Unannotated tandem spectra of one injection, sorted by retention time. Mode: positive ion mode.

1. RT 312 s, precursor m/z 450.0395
BEGIN PEAKS
(106.0658,30)
(117.0664,31)
(135.0462,29)
(143.0821,30)
(159.1043,25)
(159.8760,24)
(160.1126,100)
(175.0788,25)
(187.0978,32)
(188.1061,36)
END PEAKS

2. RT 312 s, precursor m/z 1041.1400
BEGIN PEAKS
(174.0514,4)
(281.1263,7)
(298.1514,6)
(299.1376,8)
(432.1882,100)
(433.1929,24)
(476.1774,40)
(477.1823,15)
(532.2410,77)
(533.2416,29)
END PEAKS

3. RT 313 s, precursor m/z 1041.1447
BEGIN PEAKS
(174.0520,8)
(245.0871,6)
(281.1249,5)
(299.1352,10)
(432.1880,100)
(433.1911,27)
(476.1770,39)
(477.1804,18)
(532.2410,98)
(533.2432,31)
END PEAKS

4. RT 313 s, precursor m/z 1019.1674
BEGIN PEAKS
(106.0646,7)
(152.0711,12)
(160.1119,75)
(161.1167,10)
(188.1061,96)
(189.1101,10)
(259.1432,41)
(303.1299,9)
(410.2055,100)
(411.2080,41)
END PEAKS

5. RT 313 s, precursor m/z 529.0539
BEGIN PEAKS
(160.1104,10)
(174.0517,13)
(210.0870,10)
(245.0879,13)
(281.1246,9)
(298.1520,22)
(299.1346,24)
(404.1618,10)
(432.1879,100)
(433.1903,17)
END PEAKS

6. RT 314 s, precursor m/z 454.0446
BEGIN PEAKS
(106.0655,22)
(131.0865,20)
(135.0454,19)
(143.0827,9)
(160.1115,100)
(161.1148,22)
(188.1038,40)
(204.1021,30)
(216.1021,9)
(259.1415,13)
END PEAKS

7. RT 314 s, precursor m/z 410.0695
BEGIN PEAKS
(95.9133,12)
(106.0686,12)
(135.0523,12)
(160.1112,100)
(161.1158,25)
(216.1032,12)
(223.1108,11)
(236.1620,10)
(272.1419,13)
(285.0720,13)
END PEAKS

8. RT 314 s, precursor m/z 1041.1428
BEGIN PEAKS
(174.0504,12)
(299.1345,15)
(432.1871,94)
(433.1876,31)
(434.1963,11)
(476.1777,50)
(477.1786,17)
(532.2401,100)
(533.2415,43)
(534.2477,9)
END PEAKS

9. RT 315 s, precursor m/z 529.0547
BEGIN PEAKS
(160.1103,13)
(174.0513,18)
(210.0887,13)
(245.0870,15)
(281.1229,8)
(298.1518,28)
(299.1373,23)
(432.1870,100)
(433.1933,31)
(476.1826,12)
END PEAKS

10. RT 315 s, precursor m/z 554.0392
BEGIN PEAKS
(135.0439,45)
(160.1105,100)
(161.1187,36)
(188.1050,59)
(206.0545,35)
(223.0811,38)
(249.0951,30)
(410.1787,52)
(454.1683,63)
(455.1716,22)
END PEAKS

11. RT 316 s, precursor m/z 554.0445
BEGIN PEAKS
(107.0529,14)
(143.0643,17)
(160.1125,100)
(180.0435,15)
(188.0725,29)
(188.1056,39)
(321.9228,15)
(391.0648,15)
(454.1764,24)
(462.8590,17)
END PEAKS

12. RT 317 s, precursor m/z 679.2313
BEGIN PEAKS
(163.9355,74)
(246.8862,70)
(270.8583,72)
(298.0159,70)
(310.0785,95)
(321.1487,79)
(410.1729,72)
(437.1870,100)
(493.7819,100)
(594.8140,77)
END PEAKS

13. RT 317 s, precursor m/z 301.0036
BEGIN PEAKS
(111.0139,20)
(119.0842,21)
(128.0654,26)
(182.0186,31)
(183.0281,21)
(185.0098,23)
(188.1552,27)
(197.0443,100)
(215.1012,20)
(268.3026,20)
END PEAKS

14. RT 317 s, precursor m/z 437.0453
BEGIN PEAKS
(133.1006,86)
(217.0789,70)
(229.0844,64)
(269.8340,72)
(303.1172,96)
(313.9421,100)
(335.1912,66)
(385.2023,70)
(391.2222,68)
(394.2988,60)
END PEAKS

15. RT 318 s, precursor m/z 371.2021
BEGIN PEAKS
(121.1017,15)
(123.0787,16)
(127.0382,17)
(131.0967,19)
(165.0689,18)
(174.9236,16)
(228.0463,16)
(268.2624,100)
(269.2639,45)
(279.9975,17)
END PEAKS

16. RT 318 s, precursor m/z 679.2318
BEGIN PEAKS
(158.9662,66)
(292.1896,67)
(341.2154,63)
(362.2352,100)
(367.1382,62)
(437.1909,89)
(521.3095,66)
(621.0609,63)
(625.7170,63)
(668.1737,67)
END PEAKS

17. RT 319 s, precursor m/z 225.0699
BEGIN PEAKS
(137.9754,93)
(141.9593,60)
(143.1213,87)
(151.0572,82)
(170.0862,100)
(194.0953,98)
(197.1127,64)
(209.1096,80)
(210.1211,67)
(212.1396,84)
END PEAKS

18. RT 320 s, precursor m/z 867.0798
BEGIN PEAKS
(265.9018,3)
(342.2048,3)
(437.1966,3)
(453.1646,100)
(453.2338,3)
(454.1682,31)
(454.2618,4)
(455.1650,15)
(456.1659,7)
(562.1736,3)
END PEAKS

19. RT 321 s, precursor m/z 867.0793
BEGIN PEAKS
(453.1649,100)
(454.1682,29)
(455.1704,17)
(456.1664,5)
END PEAKS

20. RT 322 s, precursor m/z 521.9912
BEGIN PEAKS
(158.9460,50)
(189.1116,34)
(204.1004,32)
(215.0220,43)
(216.0476,32)
(244.0638,38)
(250.8576,31)
(296.9409,33)
(437.1866,100)
(519.3434,32)
END PEAKS

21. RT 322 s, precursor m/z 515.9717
BEGIN PEAKS
(107.0486,34)
(119.0797,36)
(181.0674,39)
(182.0758,36)
(275.1162,42)
(325.0871,53)
(333.0406,37)
(383.0899,46)
(420.1724,43)
(437.1893,100)
END PEAKS

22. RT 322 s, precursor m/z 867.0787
BEGIN PEAKS
(356.1982,4)
(437.1908,4)
(438.1877,3)
(453.1662,100)
(454.1669,20)
(455.1660,13)
(457.1552,3)
END PEAKS

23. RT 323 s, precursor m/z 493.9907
BEGIN PEAKS
(132.0788,31)
(184.0679,19)
(222.0447,17)
(249.0420,18)
(287.0715,17)
(337.9181,18)
(347.0883,100)
(348.0928,39)
(355.0323,19)
(426.1827,18)
END PEAKS

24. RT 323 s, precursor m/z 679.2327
BEGIN PEAKS
(189.0404,42)
(390.2537,56)
(407.8174,53)
(437.1845,48)
(438.1853,54)
(472.2484,42)
(542.1302,63)
(616.2734,42)
(677.3530,58)
(677.4343,100)
END PEAKS

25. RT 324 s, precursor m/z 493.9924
BEGIN PEAKS
(120.0785,24)
(132.0814,43)
(142.0636,17)
(189.0537,19)
(190.0168,22)
(279.0996,24)
(341.0687,17)
(347.0850,100)
(348.0928,37)
(355.0464,32)
END PEAKS

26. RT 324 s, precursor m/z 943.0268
BEGIN PEAKS
(120.0810,9)
(132.0812,33)
(133.0836,5)
(189.0538,5)
(279.1013,13)
(394.1263,13)
(426.1688,53)
(427.1719,18)
(472.1746,100)
(473.1776,27)
END PEAKS

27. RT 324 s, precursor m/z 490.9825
BEGIN PEAKS
(105.0688,28)
(120.0822,33)
(132.0794,100)
(189.0535,28)
(221.0970,36)
(279.1005,40)
(280.1062,26)
(347.0905,58)
(355.0462,27)
(426.1682,48)
END PEAKS

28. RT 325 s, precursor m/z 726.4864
BEGIN PEAKS
(132.0797,51)
(279.0982,31)
(323.0591,29)
(373.0605,48)
(394.1323,32)
(426.1699,68)
(427.1706,29)
(472.1731,78)
(494.1524,100)
(528.1285,78)
END PEAKS

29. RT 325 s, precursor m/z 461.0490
BEGIN PEAKS
(174.0512,59)
(175.0562,19)
(192.0626,21)
(210.0885,100)
(210.2278,19)
(245.1188,19)
(303.1048,24)
(333.1230,26)
(361.1525,65)
(362.1491,31)
END PEAKS

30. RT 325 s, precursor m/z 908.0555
BEGIN PEAKS
(160.1113,74)
(186.0895,25)
(188.1052,46)
(204.1011,89)
(293.1649,35)
(321.1626,25)
(337.1538,100)
(339.1649,23)
(383.1621,45)
(437.1929,80)
END PEAKS

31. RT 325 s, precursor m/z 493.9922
BEGIN PEAKS
(117.0570,21)
(132.0800,64)
(189.0540,51)
(325.0865,20)
(347.0863,100)
(348.0905,34)
(355.0456,37)
(373.0677,21)
(375.0842,19)
(426.1621,37)
END PEAKS

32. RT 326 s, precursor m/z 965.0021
BEGIN PEAKS
(347.0876,13)
(348.0930,4)
(472.1726,5)
(494.1573,100)
(495.1591,30)
(496.1663,8)
(510.1165,3)
END PEAKS

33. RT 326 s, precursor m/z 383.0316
BEGIN PEAKS
(128.0616,33)
(129.0677,23)
(131.0842,29)
(135.0430,46)
(143.0875,34)
(144.0865,20)
(157.0664,43)
(160.1119,55)
(186.0874,29)
(204.1013,100)
END PEAKS

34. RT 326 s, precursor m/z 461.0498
BEGIN PEAKS
(157.0303,38)
(174.0528,98)
(175.0509,48)
(210.0871,90)
(302.1025,88)
(317.1704,31)
(333.1201,36)
(351.1327,44)
(361.1507,100)
(362.1554,55)
END PEAKS

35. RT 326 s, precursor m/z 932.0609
BEGIN PEAKS
(174.0519,41)
(210.0860,23)
(339.1532,17)
(361.1519,100)
(362.1524,36)
(405.1375,34)
(461.2059,53)
(462.2065,30)
(463.2004,22)
(516.1282,18)
END PEAKS

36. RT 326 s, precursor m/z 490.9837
BEGIN PEAKS
(115.0618,43)
(132.0807,90)
(173.0284,50)
(189.0530,66)
(313.1038,42)
(346.1049,60)
(347.0929,100)
(355.0521,43)
(394.1327,72)
(426.1649,81)
END PEAKS

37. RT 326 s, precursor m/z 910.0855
BEGIN PEAKS
(106.0648,40)
(160.1133,60)
(204.1026,46)
(292.1903,31)
(337.1543,100)
(339.1719,34)
(365.1450,49)
(383.1633,89)
(437.1893,53)
(516.1450,54)
END PEAKS

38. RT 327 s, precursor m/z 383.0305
BEGIN PEAKS
(100.0399,38)
(117.0719,64)
(128.0584,54)
(131.0871,89)
(135.0419,83)
(143.0815,54)
(160.1119,100)
(186.0919,54)
(204.1031,71)
(265.0822,39)
END PEAKS

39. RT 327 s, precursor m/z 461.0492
BEGIN PEAKS
(157.0263,69)
(174.0520,95)
(210.0870,71)
(302.1033,100)
(333.1263,74)
(334.1300,63)
(351.1445,56)
(361.1553,70)
(362.1566,64)
(383.1319,57)
END PEAKS

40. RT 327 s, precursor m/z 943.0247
BEGIN PEAKS
(130.0643,16)
(356.1743,14)
(426.1649,22)
(445.4703,18)
(472.1757,100)
(473.1728,17)
(516.1242,18)
(517.1498,17)
(532.1271,16)
(612.2108,17)
END PEAKS

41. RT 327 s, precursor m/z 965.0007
BEGIN PEAKS
(117.0709,18)
(172.0298,18)
(222.0514,21)
(288.9334,21)
(437.1792,21)
(494.1529,100)
(495.1555,26)
(496.1594,19)
(566.1370,19)
(670.2554,18)
END PEAKS

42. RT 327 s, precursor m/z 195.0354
BEGIN PEAKS
(95.0501,48)
(101.9467,36)
(121.0270,100)
(139.0368,40)
(149.0628,67)
(153.8220,5)
(167.0645,42)
(167.0851,32)
(186.0537,25)
END PEAKS

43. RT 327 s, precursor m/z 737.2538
BEGIN PEAKS
(107.9673,71)
(196.9288,79)
(204.1039,71)
(281.9228,88)
(490.7312,71)
(530.9799,72)
(563.2567,72)
(565.1314,100)
(601.0198,78)
(637.5432,85)
END PEAKS

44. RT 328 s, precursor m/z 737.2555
BEGIN PEAKS
(135.0001,100)
(198.9724,90)
(208.0318,94)
(263.1925,84)
(331.1874,90)
(361.9095,96)
(411.1525,92)
(452.1903,86)
(491.2019,100)
(574.7967,92)
END PEAKS

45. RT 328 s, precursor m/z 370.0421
BEGIN PEAKS
(96.0850,53)
(105.0714,100)
(132.0783,34)
(142.0471,60)
(153.0144,48)
(163.0218,38)
(181.0836,57)
(183.0440,65)
(209.0751,51)
(278.1042,49)
END PEAKS

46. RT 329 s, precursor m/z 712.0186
BEGIN PEAKS
(209.0233,64)
(303.1257,57)
(344.9831,69)
(361.1451,81)
(427.8692,66)
(446.1878,67)
(449.1355,60)
(455.0181,61)
(466.8794,57)
(565.1995,100)
END PEAKS

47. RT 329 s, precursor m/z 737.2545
BEGIN PEAKS
(133.0659,81)
(175.1023,100)
(205.9071,80)
(226.9832,81)
(251.0751,85)
(271.1363,78)
(333.0805,80)
(406.1432,78)
(662.0959,93)
(696.3220,78)
END PEAKS

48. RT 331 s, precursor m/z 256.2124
BEGIN PEAKS
(111.0787,78)
(113.9838,84)
(127.9864,100)
(138.0268,52)
(143.0808,64)
(152.9367,71)
(170.0459,69)
(198.1143,64)
(202.0811,71)
(240.1280,76)
END PEAKS

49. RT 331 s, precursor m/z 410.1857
BEGIN PEAKS
(105.0565,98)
(127.9752,88)
(133.0637,68)
(149.9974,100)
(165.1173,68)
(181.1024,94)
(244.9228,58)
(277.9329,74)
(292.8908,46)
(301.1434,62)
END PEAKS

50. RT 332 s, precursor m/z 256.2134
BEGIN PEAKS
(98.9762,57)
(121.0973,96)
(142.1349,60)
(144.9606,77)
(158.0892,100)
(218.9949,96)
(227.1394,77)
(236.8700,53)
(247.7374,23)
(247.8549,11)
END PEAKS

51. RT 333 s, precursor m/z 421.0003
BEGIN PEAKS
(102.0651,100)
(129.0198,32)
(133.0660,39)
(143.9440,38)
(149.0653,39)
(293.8864,36)
(331.2165,46)
(337.1068,38)
(406.1757,51)
(408.2119,35)
END PEAKS

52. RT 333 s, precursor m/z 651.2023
BEGIN PEAKS
(129.9915,100)
(160.1050,74)
(194.8531,82)
(217.8331,80)
(281.0641,68)
(347.1937,72)
(349.2326,78)
(353.1414,94)
(376.2938,98)
(603.4118,88)
END PEAKS

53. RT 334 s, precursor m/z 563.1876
BEGIN PEAKS
(121.0974,66)
(158.9664,100)
(220.9315,62)
(226.9566,68)
(238.9762,74)
(266.9517,79)
(327.8423,62)
(337.0947,70)
(343.1266,81)
(461.2634,66)
END PEAKS

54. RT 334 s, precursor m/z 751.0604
BEGIN PEAKS
(157.1423,34)
(227.1306,38)
(303.1296,35)
(311.9318,35)
(337.1075,83)
(340.2497,44)
(360.9754,36)
(428.8337,42)
(437.1929,100)
(438.1917,50)
END PEAKS

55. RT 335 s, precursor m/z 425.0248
BEGIN PEAKS
(100.0444,31)
(119.0799,32)
(130.9919,30)
(131.0830,35)
(138.0140,64)
(140.0240,34)
(204.1040,31)
(210.0900,100)
(211.0968,62)
(348.8350,33)
END PEAKS

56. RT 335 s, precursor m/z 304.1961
BEGIN PEAKS
(160.1102,15)
(165.0050,21)
(197.0514,27)
(208.9574,33)
(210.0574,23)
(212.2339,100)
(212.8681,10)
(213.2396,29)
(257.2661,21)
(302.2742,18)
END PEAKS

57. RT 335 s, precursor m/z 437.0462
BEGIN PEAKS
(104.1081,70)
(133.0629,100)
(160.1127,81)
(191.1124,93)
(204.0951,70)
(259.1081,91)
(268.8769,76)
(273.0606,93)
(303.1295,78)
(378.8697,78)
END PEAKS

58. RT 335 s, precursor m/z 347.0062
BEGIN PEAKS
(117.0677,16)
(128.0611,41)
(129.0674,22)
(130.0710,22)
(131.0880,16)
(143.0856,100)
(157.0625,27)
(160.1125,20)
(186.0911,65)
(187.0864,12)
END PEAKS

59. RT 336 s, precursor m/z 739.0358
BEGIN PEAKS
(210.0896,17)
(335.2750,9)
(337.1028,100)
(338.1102,22)
(339.1088,7)
(351.1696,8)
(369.1117,14)
(370.1060,13)
(425.1659,9)
(737.5124,9)
END PEAKS

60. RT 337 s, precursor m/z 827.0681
BEGIN PEAKS
(138.0161,16)
(210.0878,100)
(211.0918,23)
(228.0988,7)
(325.1157,17)
(369.1038,58)
(370.1101,14)
(371.1099,6)
(425.1646,97)
(426.1707,20)
END PEAKS

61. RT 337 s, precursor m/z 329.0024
BEGIN PEAKS
(107.0467,55)
(125.9524,60)
(128.0654,45)
(129.0711,39)
(143.0823,100)
(155.0609,44)
(157.0644,40)
(158.0953,45)
(312.1777,43)
(325.3172,43)
END PEAKS

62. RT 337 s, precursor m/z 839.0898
BEGIN PEAKS
(210.0907,13)
(303.1172,6)
(306.0402,5)
(425.1706,14)
(435.2995,4)
(437.1929,100)
(437.2825,4)
(438.1912,12)
(439.1985,4)
(441.1546,5)
END PEAKS

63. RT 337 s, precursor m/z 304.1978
BEGIN PEAKS
(101.0942,29)
(117.0729,26)
(136.0837,35)
(160.0069,35)
(160.0799,23)
(160.1093,100)
(188.1032,25)
(200.0465,33)
(212.2414,90)
(213.2399,32)
END PEAKS

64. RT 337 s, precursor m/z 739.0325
BEGIN PEAKS
(210.0897,83)
(310.7130,34)
(335.2530,38)
(337.1020,87)
(338.1019,100)
(364.8425,35)
(369.9391,37)
(426.1668,38)
(429.2663,41)
(737.5018,61)
END PEAKS

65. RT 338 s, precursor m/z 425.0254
BEGIN PEAKS
(117.0692,20)
(128.9747,9)
(132.0879,10)
(138.0175,14)
(151.9049,10)
(153.9829,9)
(187.1029,10)
(205.1058,13)
(210.0884,100)
(211.0962,23)
END PEAKS

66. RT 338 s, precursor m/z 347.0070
BEGIN PEAKS
(115.0548,37)
(128.0601,68)
(129.0701,83)
(131.0869,31)
(143.0862,99)
(144.0826,24)
(157.0641,60)
(158.0962,33)
(186.0902,100)
(187.0953,31)
END PEAKS

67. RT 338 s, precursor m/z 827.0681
BEGIN PEAKS
(138.0175,24)
(210.0883,100)
(211.0904,35)
(325.1083,17)
(345.1536,8)
(369.1035,59)
(370.1048,20)
(425.1686,92)
(425.2486,9)
(426.1674,25)
END PEAKS

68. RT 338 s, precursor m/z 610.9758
BEGIN PEAKS
(196.9844,7)
(268.0968,26)
(269.0985,8)
(273.0768,14)
(287.1159,8)
(301.0732,16)
(315.0817,10)
(316.0950,8)
(344.0927,100)
(345.0950,26)
END PEAKS

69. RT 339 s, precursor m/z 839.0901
BEGIN PEAKS
(96.0597,20)
(198.9502,15)
(211.1015,16)
(228.2748,14)
(323.1472,17)
(359.1060,14)
(430.8102,18)
(435.1683,21)
(437.1940,100)
(438.1880,17)
END PEAKS

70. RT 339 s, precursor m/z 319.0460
BEGIN PEAKS
(161.0594,67)
(162.0682,20)
(189.0532,100)
(190.0590,31)
(235.0568,30)
(247.0576,64)
(260.1416,32)
(261.1459,23)
(263.0901,37)
(277.1093,23)
END PEAKS

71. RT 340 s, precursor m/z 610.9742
BEGIN PEAKS
(187.0648,16)
(268.0950,22)
(301.0704,28)
(306.8731,16)
(317.1099,16)
(344.0890,100)
(345.0960,15)
(398.1552,16)
(461.0199,15)
(518.1671,15)
END PEAKS

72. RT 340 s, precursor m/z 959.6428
BEGIN PEAKS
(323.1609,100)
(363.1186,100)
(381.1201,46)
(391.1673,45)
(431.1078,45)
(495.0743,46)
(565.1330,46)
(765.9746,48)
(823.2469,45)
(862.9107,43)
END PEAKS

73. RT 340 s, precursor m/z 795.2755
BEGIN PEAKS
(319.1582,70)
(343.1378,66)
(411.1531,100)
(425.1242,66)
(450.8123,63)
(457.1095,70)
(521.2377,64)
(613.2695,64)
(752.6970,67)
(791.3769,78)
END PEAKS

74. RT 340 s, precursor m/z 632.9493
BEGIN PEAKS
(112.9600,19)
(243.0890,19)
(305.1289,24)
(315.0964,22)
(317.1028,22)
(319.1529,100)
(335.1586,19)
(418.1441,20)
(496.2264,22)
(631.3665,19)
END PEAKS

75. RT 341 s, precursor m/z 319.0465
BEGIN PEAKS
(115.0528,28)
(161.0599,93)
(162.0660,23)
(189.0542,100)
(235.0579,25)
(247.0594,75)
(260.1411,24)
(261.0745,28)
(261.1458,26)
(263.0892,33)
END PEAKS

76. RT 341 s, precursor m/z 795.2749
BEGIN PEAKS
(159.0692,80)
(230.9256,80)
(244.9479,73)
(322.9773,82)
(327.1542,67)
(364.1168,80)
(436.8290,100)
(488.2997,65)
(572.0377,65)
(731.0833,72)
END PEAKS

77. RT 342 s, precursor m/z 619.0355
BEGIN PEAKS
(103.0547,28)
(118.0658,32)
(120.0812,100)
(121.0829,35)
(131.0484,28)
(132.0791,74)
(166.0844,40)
(279.1013,48)
(348.1240,36)
(426.1701,77)
END PEAKS

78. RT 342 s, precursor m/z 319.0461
BEGIN PEAKS
(127.1640,27)
(156.0193,24)
(161.0568,67)
(189.0537,100)
(203.0745,54)
(204.0744,37)
(205.0860,24)
(247.0594,31)
(261.1564,50)
(263.0893,42)
END PEAKS

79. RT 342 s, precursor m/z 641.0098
BEGIN PEAKS
(142.0545,24)
(328.1003,54)
(347.0828,50)
(476.1628,26)
(477.1021,22)
(477.1441,27)
(494.1583,100)
(495.1102,23)
(495.1629,61)
(496.1640,24)
END PEAKS

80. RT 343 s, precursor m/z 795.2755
BEGIN PEAKS
(135.0018,64)
(165.0768,78)
(193.0408,100)
(272.7880,78)
(343.1270,67)
(424.8210,64)
(435.1757,70)
(457.1737,64)
(484.0739,70)
(663.2056,65)
END PEAKS

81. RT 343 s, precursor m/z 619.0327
BEGIN PEAKS
(118.0669,37)
(120.0800,100)
(132.0810,84)
(133.0870,46)
(166.0883,85)
(166.1069,37)
(279.0981,44)
(348.1196,67)
(426.1650,65)
(427.1756,69)
END PEAKS

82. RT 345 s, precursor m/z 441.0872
BEGIN PEAKS
(111.9616,10)
(160.1148,10)
(206.8480,10)
(210.0908,22)
(268.2668,11)
(299.1355,39)
(329.9319,12)
(341.1844,100)
(342.1829,14)
(375.1481,10)
END PEAKS

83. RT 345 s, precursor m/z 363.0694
BEGIN PEAKS
(95.0111,52)
(100.0404,38)
(117.0707,43)
(128.0620,72)
(129.0687,50)
(143.0873,41)
(160.1076,71)
(204.1026,100)
(258.9254,50)
(338.8375,45)
END PEAKS

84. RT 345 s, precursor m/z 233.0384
BEGIN PEAKS
(119.0494,29)
(144.0610,37)
(149.0988,52)
(160.0812,30)
(161.0587,100)
(162.0609,36)
(175.0701,29)
(176.0864,38)
(201.1261,30)
(205.0853,58)
END PEAKS

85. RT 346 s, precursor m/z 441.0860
BEGIN PEAKS
(200.1026,21)
(210.0831,53)
(282.8618,20)
(288.9124,20)
(300.1362,37)
(301.0811,23)
(323.1559,22)
(331.7126,22)
(341.1817,100)
(342.1889,32)
END PEAKS

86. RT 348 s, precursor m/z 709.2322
BEGIN PEAKS
(135.0083,100)
(326.9054,66)
(365.0967,89)
(407.2510,68)
(437.1821,86)
(549.0570,71)
(623.7567,73)
(633.3721,70)
(649.2179,80)
(707.4764,89)
END PEAKS

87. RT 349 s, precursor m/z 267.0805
BEGIN PEAKS
(98.9845,100)
(99.0118,6)
(123.0145,11)
(145.9639,10)
(173.8483,5)
(211.1146,7)
(240.1680,8)
END PEAKS

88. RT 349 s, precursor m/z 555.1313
BEGIN PEAKS
(125.0916,37)
(129.9868,36)
(177.0328,36)
(206.0557,44)
(258.9251,42)
(287.1964,36)
(289.1517,100)
(290.1586,35)
(409.1410,38)
(512.1569,42)
END PEAKS

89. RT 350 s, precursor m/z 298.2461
BEGIN PEAKS
(139.9414,79)
(143.0855,90)
(156.1730,79)
(158.1866,100)
(158.9285,79)
(172.0828,13)
(186.2287,100)
(198.9583,92)
(208.9369,95)
(283.0962,90)
END PEAKS

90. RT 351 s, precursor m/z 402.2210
BEGIN PEAKS
(181.9469,30)
(186.0884,31)
(198.1898,31)
(215.2292,24)
(239.2373,28)
(250.0984,26)
(283.2629,100)
(284.2649,49)
(285.2756,25)
(341.1857,24)
END PEAKS

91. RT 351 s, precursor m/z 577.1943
BEGIN PEAKS
(129.9913,100)
(205.7785,76)
(291.8901,90)
(376.0656,64)
(423.9135,72)
(436.7701,66)
(436.9698,64)
(464.8256,78)
(472.6594,57)
(575.2687,67)
END PEAKS

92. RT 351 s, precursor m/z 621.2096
BEGIN PEAKS
(223.1166,84)
(250.0166,70)
(278.8492,72)
(298.2008,77)
(312.6838,100)
(329.2377,96)
(352.1841,82)
(358.3513,70)
(498.3112,72)
(557.1733,70)
END PEAKS

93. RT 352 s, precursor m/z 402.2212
BEGIN PEAKS
(95.0847,17)
(128.0584,18)
(129.0084,18)
(144.0919,15)
(194.0311,15)
(227.8206,20)
(283.2605,100)
(284.2604,36)
(334.0875,15)
(400.3109,18)
END PEAKS

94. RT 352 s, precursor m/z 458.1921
BEGIN PEAKS
(167.0692,27)
(172.1389,32)
(174.0772,31)
(221.0317,31)
(230.1388,100)
(286.2010,94)
(313.1627,27)
(342.2698,64)
(371.1454,28)
(403.2844,29)
END PEAKS

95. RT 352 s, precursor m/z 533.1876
BEGIN PEAKS
(151.1256,66)
(175.0310,70)
(302.1423,64)
(321.9441,60)
(344.1369,64)
(364.7470,100)
(392.0605,64)
(429.2740,60)
(465.0790,70)
(484.3839,83)
END PEAKS

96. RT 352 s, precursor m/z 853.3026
BEGIN PEAKS
(190.0077,87)
(300.0770,73)
(354.9386,67)
(369.1581,65)
(417.8218,67)
(472.8629,100)
(683.3635,67)
(685.7797,67)
(709.4396,69)
(807.9783,77)
END PEAKS

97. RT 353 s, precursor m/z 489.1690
BEGIN PEAKS
(109.0949,72)
(128.9519,67)
(198.0890,91)
(239.0896,84)
(250.9995,100)
(258.9892,75)
(260.1853,77)
(357.1506,72)
(401.1569,70)
(460.4080,70)
END PEAKS

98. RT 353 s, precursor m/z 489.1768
BEGIN PEAKS
(282.6978,80)
(305.0379,62)
(329.3209,58)
(363.1219,100)
(365.1386,60)
(398.0815,57)
(401.1490,74)
(417.1467,60)
(420.1817,68)
(475.0467,66)
END PEAKS

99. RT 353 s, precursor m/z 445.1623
BEGIN PEAKS
(142.8404,100)
(156.9447,83)
(159.0916,67)
(164.9204,71)
(273.0043,100)
(341.8884,43)
(399.3571,53)
(403.8682,71)
(440.5218,47)
(443.2873,47)
END PEAKS

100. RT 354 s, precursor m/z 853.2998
BEGIN PEAKS
(232.9986,50)
(254.9024,55)
(288.9209,77)
(371.1638,100)
(400.8301,59)
(418.8720,55)
(487.8286,69)
(675.9748,55)
(795.3218,59)
(797.8046,57)
END PEAKS

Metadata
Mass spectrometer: maXis
Study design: Spectral library of NIH Natural Product Library compounds, each acquired as a single pure compound at 10 µM in methanol by LC-MS/MS. There is no biological comparison; the runs serve as reference spectra.
Run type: standard
Method: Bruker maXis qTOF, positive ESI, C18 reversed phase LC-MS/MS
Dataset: NIH Natural Products Library
